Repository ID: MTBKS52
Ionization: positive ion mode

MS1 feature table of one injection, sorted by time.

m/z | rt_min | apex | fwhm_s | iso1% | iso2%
467.274 | 15.17 | 2.8e1 | 5 | - | -
560.524 | 15.17 | 2.7e1 | 3 | - | -
537.517 | 15.17 | 1.9e1 | 16 | - | -
335.283 | 15.17 | 1.0e1 | 8 | - | -
588.553 | 15.18 | 2.4e1 | 10 | - | -
314.280 | 15.18 | 2.3e1 | 5 | - | -
586.532 | 15.18 | 1.9e1 | 4 | - | -
715.203 | 15.18 | 1.6e1 | 7 | - | -
137.966 | 15.18 | 1.5e1 | 2 | - | -
629.570 | 15.18 | 1.1e1 | 6 | - | -
369.311 | 15.18 | 1.0e1 | 4 | - | -
145.957 | 15.19 | 5.1e1 | 7 | - | -
100.958 | 15.19 | 2.4e1 | 4 | - | -
630.604 | 15.19 | 2.3e1 | 5 | - | -
571.490 | 15.19 | 1.8e1 | 3 | - | -
649.648 | 15.19 | 1.7e1 | 14 | - | -
101.012 | 15.20 | 3.7e1 | 30 | - | -
540.556 | 15.20 | 3.1e1 | 4 | - | -
604.591 | 15.20 | 2.7e1 | 6 | - | -
572.511 | 15.20 | 2.3e1 | 9 | - | -
167.991 | 15.20 | 2.1e1 | 7 | - | -
510.414 | 15.20 | 1.5e1 | 7 | - | -
545.483 | 15.20 | 9.9e0 | 5 | - | -
480.457 | 15.20 | 2.1e1 | 8 | - | -
286.908 | 15.20 | 2.1e1 | 7 | - | -
644.621 | 15.20 | 2.0e1 | 7 | - | -
642.595 | 15.20 | 1.7e1 | 3 | - | -
591.575 | 15.20 | 1.6e1 | 6 | - | -
542.561 | 15.20 | 1.4e1 | 6 | - | -
101.971 | 15.20 | 1.4e1 | 6 | - | -
547.521 | 15.20 | 1.1e1 | 4 | - | -
110.020 | 15.21 | 3.3e1 | 44 | - | -
560.520 | 15.21 | 2.5e1 | 3 | - | -
648.639 | 15.21 | 2.3e1 | 6 | - | -
577.551 | 15.21 | 1.7e1 | 5 | - | -
535.511 | 15.21 | 1.7e1 | 8 | - | -
511.515 | 15.21 | 1.4e1 | 4 | - | -
686.643 | 15.21 | 1.4e1 | 7 | - | -
677.682 | 15.21 | 1.1e1 | 3 | - | -
141.961 | 15.22 | 3.8e1 | 5 | - | -
548.521 | 15.22 | 3.4e1 | 8 | 50 | -
520.486 | 15.22 | 3.1e1 | 8 | 52 | -
636.647 | 15.22 | 3.1e1 | 14 | - | -
616.585 | 15.22 | 2.4e1 | 12 | - | -
100.961 | 15.22 | 2.4e1 | 4 | - | -
532.492 | 15.22 | 2.2e1 | 7 | - | -
103.957 | 15.22 | 2.1e1 | 10 | - | -
524.521 | 15.23 | 4.0e1 | 15 | - | -
561.521 | 15.23 | 1.6e1 | 5 | - | -
215.898 | 15.23 | 1.1e1 | 4 | - | -
578.574 | 15.24 | 3.7e1 | 6 | - | -
453.792 | 15.24 | 3.6e1 | 13 | - | -
591.263 | 15.24 | 2.7e1 | 5 | - | -
551.541 | 15.24 | 2.3e1 | 5 | - | -
241.889 | 15.24 | 2.3e1 | 10 | - | -
593.592 | 15.24 | 2.0e1 | 5 | - | -
605.570 | 15.24 | 2.0e1 | 5 | - | -
563.546 | 15.24 | 2.0e1 | 4 | - | -
413.280 | 15.24 | 1.9e1 | 3 | - | -
468.453 | 15.24 | 1.6e1 | 6 | - | -
625.646 | 15.24 | 1.3e1 | 7 | - | -
467.287 | 15.25 | 2.4e1 | 4 | - | -
494.475 | 15.25 | 2.4e1 | 5 | - | -
664.677 | 15.25 | 2.0e1 | 5 | - | -
543.199 | 15.25 | 1.9e1 | 5 | - | -
656.623 | 15.25 | 1.4e1 | 7 | - | -
641.146 | 15.25 | 1.3e1 | 4 | - | -
569.592 | 15.25 | 1.2e1 | 6 | - | -
354.941 | 15.25 | 1.1e1 | 7 | - | -
590.575 | 15.26 | 3.1e1 | 4 | - | -
596.613 | 15.26 | 2.9e1 | 10 | - | -
650.654 | 15.26 | 2.6e1 | 3 | - | -
338.347 | 15.26 | 2.3e1 | 6 | - | -
506.473 | 15.26 | 2.1e1 | 5 | - | -
498.508 | 15.26 | 2.1e1 | 5 | - | -
470.475 | 15.26 | 1.5e1 | 5 | - | -
547.510 | 15.26 | 1.5e1 | 5 | - | -
112.088 | 15.26 | 1.4e1 | 8 | - | -
510.498 | 15.26 | 3.9e1 | 9 | - | -
138.984 | 15.26 | 3.5e1 | 14 | - | -
539.543 | 15.26 | 1.8e1 | 6 | - | -
623.625 | 15.26 | 1.5e1 | 4 | - | -
258.922 | 15.26 | 1.2e1 | 4 | - | -
111.281 | 15.26 | 9.1e0 | 8 | - | -
576.548 | 15.27 | 3.3e1 | 4 | - | -
589.253 | 15.27 | 3.0e1 | 4 | - | -
117.963 | 15.27 | 2.4e1 | 13 | - | -
567.571 | 15.27 | 1.8e1 | 5 | - | -
580.220 | 15.27 | 1.8e1 | 11 | - | -
619.595 | 15.27 | 1.5e1 | 5 | - | -
102.128 | 15.27 | 1.3e1 | 4 | - | -
648.650 | 15.28 | 3.6e1 | 2 | - | -
512.520 | 15.28 | 3.1e1 | 13 | - | -
549.529 | 15.28 | 2.6e1 | 17 | - | -
675.672 | 15.28 | 1.2e1 | 9 | - | -
704.716 | 15.28 | 1.2e1 | 6 | - | -
497.485 | 15.28 | 1.2e1 | 3 | - | -
564.559 | 15.29 | 4.4e1 | 6 | - | -
594.601 | 15.29 | 3.6e1 | 17 | - | -
553.566 | 15.29 | 2.3e1 | 9 | - | -
484.488 | 15.29 | 2.1e1 | 6 | - | -
690.676 | 15.29 | 1.9e1 | 4 | - | -
313.912 | 15.29 | 1.9e1 | 3 | - | -
639.647 | 15.29 | 1.4e1 | 4 | - | -
611.656 | 15.29 | 1.2e1 | 4 | - | -
668.609 | 15.29 | 1.0e1 | 6 | - | -
217.116 | 15.29 | 1.0e1 | 4 | - | -
482.474 | 15.30 | 2.8e1 | 6 | - | -
642.607 | 15.30 | 2.0e1 | 9 | - | -
579.568 | 15.30 | 1.6e1 | 3 | - | -
518.479 | 15.30 | 1.6e1 | 3 | - | -
101.970 | 15.30 | 1.3e1 | 4 | - | -
438.391 | 15.30 | 1.0e1 | 4 | - | -
574.529 | 15.31 | 3.2e1 | 5 | - | -
146.985 | 15.31 | 2.8e1 | 20 | - | -
158.964 | 15.31 | 1.6e1 | 7 | - | -
561.534 | 15.31 | 1.4e1 | 9 | - | -
527.538 | 15.31 | 1.3e1 | 7 | - | -
700.677 | 15.31 | 1.3e1 | 4 | - | -
131.534 | 15.31 | 1.2e1 | 7 | - | -
149.026 | 15.31 | 9.1e0 | 5 | - | -
166.000 | 15.31 | 3.9e1 | 6 | - | -
284.915 | 15.31 | 3.7e1 | 13 | - | -
526.528 | 15.31 | 3.5e1 | 4 | - | -
607.593 | 15.31 | 2.1e1 | 4 | - | -
158.970 | 15.31 | 1.7e1 | 5 | - | -
357.269 | 15.31 | 1.5e1 | 7 | - | -
142.995 | 15.32 | 4.4e1 | 23 | - | -
608.624 | 15.32 | 3.7e1 | 6 | - | -
656.609 | 15.32 | 1.6e1 | 3 | - | -
559.140 | 15.32 | 1.6e1 | 4 | - | -
102.135 | 15.32 | 1.5e1 | 6 | - | -
136.026 | 15.32 | 1.2e1 | 8 | - | -
109.522 | 15.32 | 1.2e1 | 5 | - | -
125.977 | 15.32 | 1.1e1 | 5 | - | -
554.574 | 15.33 | 3.2e1 | 7 | - | -
286.910 | 15.33 | 2.6e1 | 4 | - | -
610.641 | 15.33 | 2.2e1 | 6 | - | -
511.510 | 15.33 | 1.8e1 | 8 | - | -
480.459 | 15.33 | 1.6e1 | 4 | - | -
571.493 | 15.33 | 1.3e1 | 4 | - | -
466.425 | 15.33 | 1.1e1 | 3 | - | -
105.959 | 15.33 | 1.0e1 | 3 | - | -
188.975 | 15.33 | 9.6e0 | 4 | - | -
548.527 | 15.34 | 3.7e1 | 5 | - | -
604.592 | 15.34 | 3.2e1 | 5 | - | -
638.660 | 15.34 | 2.0e1 | 5 | - | -
584.514 | 15.34 | 2.0e1 | 6 | - | -
546.508 | 15.35 | 2.7e1 | 7 | - | -
113.967 | 15.35 | 2.2e1 | 6 | - | -
383.281 | 15.35 | 1.5e1 | 6 | - | -
401.287 | 15.35 | 1.2e1 | 4 | - | -
542.220 | 15.35 | 1.1e1 | 6 | - | -
580.590 | 15.36 | 4.4e1 | 9 | - | -
660.639 | 15.36 | 3.3e1 | 9 | - | -
510.510 | 15.36 | 3.2e1 | 8 | - | -
532.495 | 15.36 | 2.2e1 | 6 | - | -
591.575 | 15.36 | 2.0e1 | 6 | - | -
185.989 | 15.36 | 1.4e1 | 5 | - | -
633.627 | 15.36 | 1.4e1 | 6 | - | -
530.461 | 15.36 | 1.4e1 | 5 | - | -
507.281 | 15.37 | 5.1e1 | 5 | - | -
620.612 | 15.37 | 4.3e1 | 8 | 61 | -
590.579 | 15.37 | 3.9e1 | 4 | - | -
114.018 | 15.37 | 2.4e1 | 23 | - | -
664.667 | 15.37 | 2.1e1 | 5 | - | -
441.336 | 15.37 | 1.9e1 | 3 | - | -
456.449 | 15.37 | 1.1e1 | 3 | - | -
540.548 | 15.37 | 3.4e1 | 7 | - | -
241.894 | 15.37 | 2.6e1 | 11 | - | -
674.674 | 15.37 | 2.6e1 | 6 | - | -
619.603 | 15.37 | 2.0e1 | 5 | - | -
285.915 | 15.37 | 1.2e1 | 12 | - | -
536.523 | 15.38 | 4.9e1 | 8 | - | -
604.582 | 15.38 | 4.1e1 | 9 | 46 | -
602.579 | 15.38 | 3.4e1 | 12 | 53 | -
630.600 | 15.38 | 2.2e1 | 12 | - | -
558.507 | 15.38 | 2.2e1 | 13 | - | -
492.458 | 15.38 | 1.9e1 | 12 | - | -
286.908 | 15.38 | 1.8e1 | 6 | - | -
514.540 | 15.38 | 1.2e1 | 6 | - | -
454.444 | 15.38 | 1.1e1 | 5 | - | -
576.552 | 15.39 | 4.1e1 | 4 | - | -
648.644 | 15.39 | 3.2e1 | 10 | - | -
644.621 | 15.39 | 2.9e1 | 5 | - | -
555.576 | 15.39 | 2.0e1 | 6 | - | -
572.526 | 15.39 | 1.9e1 | 3 | - | -
575.532 | 15.39 | 1.8e1 | 5 | - | -
676.661 | 15.39 | 1.7e1 | 4 | - | -
559.512 | 15.39 | 1.5e1 | 7 | - | -
686.654 | 15.39 | 1.5e1 | 6 | - | -
124.970 | 15.39 | 1.5e1 | 13 | - | -
564.556 | 15.40 | 4.8e1 | 4 | - | -
568.581 | 15.40 | 3.3e1 | 6 | - | -
551.542 | 15.40 | 2.8e1 | 6 | - | -
662.660 | 15.40 | 2.8e1 | 15 | - | -
182.195 | 15.40 | 2.0e1 | 8 | - | -
579.565 | 15.40 | 1.9e1 | 3 | - | -
702.713 | 15.40 | 1.5e1 | 4 | - | -
183.969 | 15.40 | 1.5e1 | 7 | - | -
137.968 | 15.40 | 1.3e1 | 11 | - | -
302.908 | 15.40 | 1.2e1 | 3 | - | -
562.539 | 15.41 | 4.4e1 | 9 | - | -
606.600 | 15.41 | 3.2e1 | 14 | - | -
632.608 | 15.41 | 2.6e1 | 3 | - | -
480.459 | 15.41 | 2.5e1 | 4 | - | -
616.581 | 15.42 | 2.9e1 | 6 | - | -
560.534 | 15.42 | 2.8e1 | 6 | - | -
103.962 | 15.42 | 1.9e1 | 10 | - | -
313.917 | 15.42 | 1.9e1 | 4 | - | -
482.484 | 15.42 | 1.9e1 | 5 | - | -
543.206 | 15.42 | 1.2e1 | 4 | - | -
493.451 | 15.42 | 9.6e0 | 6 | - | -
524.526 | 15.42 | 3.7e1 | 3 | - | -
630.612 | 15.42 | 2.5e1 | 9 | - | -
643.597 | 15.42 | 1.5e1 | 4 | - | -
518.482 | 15.42 | 1.5e1 | 6 | - | -
640.680 | 15.42 | 1.2e1 | 3 | - | -
665.706 | 15.42 | 1.0e1 | 4 | - | -
646.632 | 15.43 | 3.5e1 | 5 | - | -
577.554 | 15.43 | 3.0e1 | 8 | - | -
553.552 | 15.43 | 2.8e1 | 11 | - | -
638.672 | 15.43 | 2.5e1 | 4 | - | -
528.551 | 15.43 | 2.0e1 | 8 | - | -
617.593 | 15.43 | 1.8e1 | 10 | - | -
457.357 | 15.43 | 1.4e1 | 3 | - | -
576.559 | 15.44 | 3.7e1 | 4 | - | -
512.525 | 15.44 | 3.4e1 | 6 | - | -
565.559 | 15.44 | 3.0e1 | 5 | - | -
544.485 | 15.44 | 1.7e1 | 5 | - | -
509.494 | 15.44 | 1.6e1 | 8 | - | -
620.609 | 15.45 | 4.6e1 | 4 | - | -
482.465 | 15.45 | 2.2e1 | 7 | - | -
523.511 | 15.45 | 1.6e1 | 4 | - | -
467.283 | 15.45 | 1.4e1 | 3 | - | -
383.294 | 15.45 | 1.2e1 | 4 | - | -
186.986 | 15.46 | 5.1e1 | 23 | - | -
674.663 | 15.46 | 2.8e1 | 7 | - | -
661.643 | 15.46 | 2.1e1 | 5 | - | -
628.585 | 15.46 | 2.1e1 | 7 | - | -
653.679 | 15.46 | 1.7e1 | 4 | - | -
720.744 | 15.46 | 1.7e1 | 6 | - | -
485.293 | 15.46 | 1.5e1 | 7 | - | -
684.660 | 15.46 | 1.3e1 | 4 | - | -
507.482 | 15.46 | 1.3e1 | 4 | - | -
928.257 | 15.46 | 1.1e1 | 10 | - | -
566.566 | 15.47 | 4.7e1 | 14 | - | -
508.490 | 15.47 | 3.5e1 | 4 | - | -
574.532 | 15.47 | 3.2e1 | 6 | - | -
593.587 | 15.47 | 3.0e1 | 3 | - | -
567.577 | 15.47 | 2.8e1 | 2 | - | -
702.691 | 15.47 | 2.3e1 | 3 | - | -
700.675 | 15.47 | 1.4e1 | 6 | - | -
371.290 | 15.47 | 1.1e1 | 3 | - | -
634.638 | 15.47 | 4.0e1 | 7 | - | -
245.881 | 15.47 | 3.6e1 | 5 | - | -
644.611 | 15.47 | 3.0e1 | 5 | 57 | -
589.549 | 15.47 | 1.9e1 | 6 | - | -
341.279 | 15.47 | 1.2e1 | 5 | - | -
548.522 | 15.48 | 4.5e1 | 6 | - | -
604.588 | 15.48 | 3.3e1 | 4 | - | -
518.476 | 15.48 | 2.4e1 | 14 | - | -
117.962 | 15.48 | 2.1e1 | 8 | - | -
549.517 | 15.48 | 2.0e1 | 2 | - | -
456.466 | 15.48 | 2.0e1 | 3 | - | -
556.479 | 15.48 | 1.5e1 | 4 | - | -
514.536 | 15.48 | 1.4e1 | 4 | - | -
581.582 | 15.49 | 2.5e1 | 5 | - | -
561.518 | 15.49 | 2.0e1 | 4 | - | -
677.680 | 15.49 | 1.8e1 | 4 | - | -
738.689 | 15.49 | 1.0e1 | 4 | - | -
636.652 | 15.50 | 3.6e1 | 9 | - | -
648.655 | 15.50 | 3.4e1 | 5 | - | -
551.548 | 15.50 | 2.8e1 | 4 | - | -
688.664 | 15.50 | 2.7e1 | 5 | - | -
520.490 | 15.50 | 2.6e1 | 2 | - | -
635.648 | 15.50 | 2.2e1 | 4 | - | -
656.613 | 15.50 | 2.2e1 | 7 | - | -
103.960 | 15.50 | 1.9e1 | 3 | - | -
649.645 | 15.50 | 1.8e1 | 7 | - | -
524.519 | 15.51 | 4.5e1 | 4 | - | -
592.591 | 15.51 | 3.9e1 | 3 | - | -
650.657 | 15.51 | 3.7e1 | 8 | - | -
245.886 | 15.51 | 3.6e1 | 4 | - | -
579.563 | 15.51 | 2.7e1 | 5 | - | -
609.613 | 15.51 | 2.1e1 | 2 | - | -
679.689 | 15.51 | 1.5e1 | 3 | - | -
182.199 | 15.51 | 1.5e1 | 3 | - | -
580.582 | 15.52 | 4.3e1 | 5 | - | -
522.508 | 15.52 | 4.1e1 | 25 | - | -
596.615 | 15.52 | 3.7e1 | 7 | - | -
618.602 | 15.52 | 3.4e1 | 12 | - | -
284.919 | 15.52 | 3.2e1 | 8 | - | -
614.575 | 15.52 | 2.9e1 | 8 | - | -
141.959 | 15.52 | 2.5e1 | 8 | - | -
494.470 | 15.52 | 2.4e1 | 5 | - | -
715.192 | 15.52 | 2.1e1 | 5 | - | -
484.487 | 15.52 | 2.1e1 | 4 | - | -
527.542 | 15.52 | 1.4e1 | 9 | - | -
587.541 | 15.52 | 1.3e1 | 5 | - | -
606.600 | 15.53 | 4.8e1 | 10 | - | -
548.527 | 15.53 | 4.4e1 | 4 | - | -
622.635 | 15.53 | 4.3e1 | 23 | - | -
510.500 | 15.53 | 3.7e1 | 2 | - | -
560.528 | 15.53 | 3.3e1 | 17 | - | -
633.627 | 15.53 | 2.7e1 | 10 | - | -
286.907 | 15.53 | 2.1e1 | 6 | - | -
694.716 | 15.53 | 1.6e1 | 5 | - | -
928.271 | 15.53 | 1.5e1 | 3 | - | -
728.691 | 15.53 | 1.3e1 | 4 | - | -
732.744 | 15.53 | 1.2e1 | 5 | - | -
590.567 | 15.53 | 5.0e1 | 9 | - | -
507.283 | 15.53 | 3.9e1 | 5 | - | -
662.662 | 15.53 | 3.5e1 | 7 | - | -
546.512 | 15.53 | 2.9e1 | 10 | - | -
660.641 | 15.53 | 2.9e1 | 4 | - | -
579.574 | 15.53 | 2.8e1 | 13 | - | -
586.525 | 15.53 | 2.7e1 | 7 | - | -
100.962 | 15.53 | 2.1e1 | 16 | - | -
601.560 | 15.53 | 2.0e1 | 4 | - | -
595.601 | 15.54 | 2.9e1 | 19 | - | -
676.684 | 15.54 | 2.8e1 | 3 | - | -
498.501 | 15.54 | 2.5e1 | 3 | - | -
642.601 | 15.54 | 2.3e1 | 4 | - | -
535.498 | 15.54 | 2.2e1 | 4 | - | -
716.712 | 15.54 | 1.2e1 | 4 | - | -
524.528 | 15.55 | 4.7e1 | 5 | - | -
574.538 | 15.55 | 4.7e1 | 20 | - | -
588.555 | 15.55 | 3.3e1 | 20 | - | -
664.677 | 15.55 | 3.1e1 | 16 | - | -
927.255 | 15.55 | 2.4e1 | 6 | - | -
673.652 | 15.55 | 1.3e1 | 4 | - | -
604.580 | 15.56 | 4.4e1 | 6 | - | -
553.558 | 15.56 | 3.6e1 | 11 | - | -
138.984 | 15.56 | 3.1e1 | 10 | - | -
506.475 | 15.56 | 2.5e1 | 12 | - | -
525.518 | 15.56 | 2.4e1 | 4 | - | -
611.617 | 15.56 | 1.9e1 | 5 | - | -
528.557 | 15.56 | 1.6e1 | 5 | - | -
504.454 | 15.56 | 1.4e1 | 13 | - | -
639.166 | 15.56 | 1.3e1 | 5 | - | -
473.345 | 15.56 | 1.1e1 | 5 | - | -
526.538 | 15.57 | 4.4e1 | 19 | - | -
663.664 | 15.57 | 2.5e1 | 6 | - | -
478.449 | 15.57 | 1.8e1 | 4 | - | -
726.714 | 15.57 | 1.5e1 | 7 | - | -
691.683 | 15.57 | 1.3e1 | 4 | - | -
536.523 | 15.58 | 5.2e1 | 5 | - | -
565.560 | 15.58 | 2.6e1 | 7 | - | -
182.195 | 15.58 | 2.2e1 | 8 | - | -
563.550 | 15.58 | 2.2e1 | 4 | - | -
532.488 | 15.58 | 2.1e1 | 4 | - | -
672.638 | 15.58 | 2.0e1 | 5 | - | -
547.510 | 15.58 | 1.9e1 | 10 | - | -
480.464 | 15.58 | 1.5e1 | 3 | - | -
712.682 | 15.58 | 1.3e1 | 7 | - | -
101.966 | 15.58 | 1.2e1 | 4 | - | -
442.439 | 15.58 | 1.1e1 | 5 | - | -
694.739 | 15.58 | 1.1e1 | 5 | - | -
648.651 | 15.58 | 5.0e1 | 4 | - | -
649.644 | 15.58 | 2.5e1 | 4 | - | -
589.549 | 15.58 | 2.3e1 | 5 | - | -
544.499 | 15.58 | 1.9e1 | 9 | - | -
514.540 | 15.58 | 1.9e1 | 4 | - | -
102.130 | 15.58 | 1.6e1 | 17 | - | -
594.600 | 15.59 | 4.4e1 | 4 | - | -
659.624 | 15.59 | 2.1e1 | 8 | - | -
631.593 | 15.59 | 1.7e1 | 3 | - | -
692.698 | 15.59 | 1.6e1 | 3 | - | -
677.677 | 15.59 | 1.5e1 | 5 | - | -
732.748 | 15.59 | 1.1e1 | 4 | - | -
487.370 | 15.59 | 1.1e1 | 8 | - | -
453.791 | 15.60 | 2.7e1 | 10 | - | -
599.426 | 15.60 | 2.6e1 | 6 | - | -
649.436 | 15.60 | 1.5e1 | 5 | - | -
408.359 | 15.60 | 1.0e1 | 7 | - | -
637.653 | 15.61 | 2.5e1 | 7 | - | -
561.525 | 15.61 | 2.4e1 | 5 | - | -
666.696 | 15.61 | 1.9e1 | 5 | - | -
245.883 | 15.62 | 3.9e1 | 5 | - | -
486.510 | 15.62 | 1.4e1 | 6 | - | -
125.976 | 15.62 | 1.3e1 | 3 | - | -
399.296 | 15.62 | 1.3e1 | 6 | - | -
713.682 | 15.62 | 9.1e0 | 5 | - | -
602.571 | 15.63 | 4.2e1 | 10 | - | -
563.540 | 15.63 | 2.8e1 | 18 | - | -
498.517 | 15.63 | 2.6e1 | 5 | - | -
601.550 | 15.63 | 2.1e1 | 5 | - | -
686.638 | 15.63 | 1.8e1 | 4 | - | -
601.434 | 15.63 | 1.6e1 | 3 | - | -
746.751 | 15.63 | 1.1e1 | 6 | - | -
510.506 | 15.64 | 3.9e1 | 6 | - | -
146.987 | 15.64 | 3.2e1 | 11 | - | -
595.603 | 15.64 | 3.2e1 | 5 | - | -
551.538 | 15.64 | 3.1e1 | 7 | - | -
511.516 | 15.64 | 2.5e1 | 9 | - | -
571.611 | 15.64 | 1.4e1 | 6 | - | -
715.211 | 15.64 | 1.3e1 | 3 | - | -
207.024 | 15.64 | 9.8e0 | 3 | - | -
580.580 | 15.64 | 4.5e1 | 5 | - | -
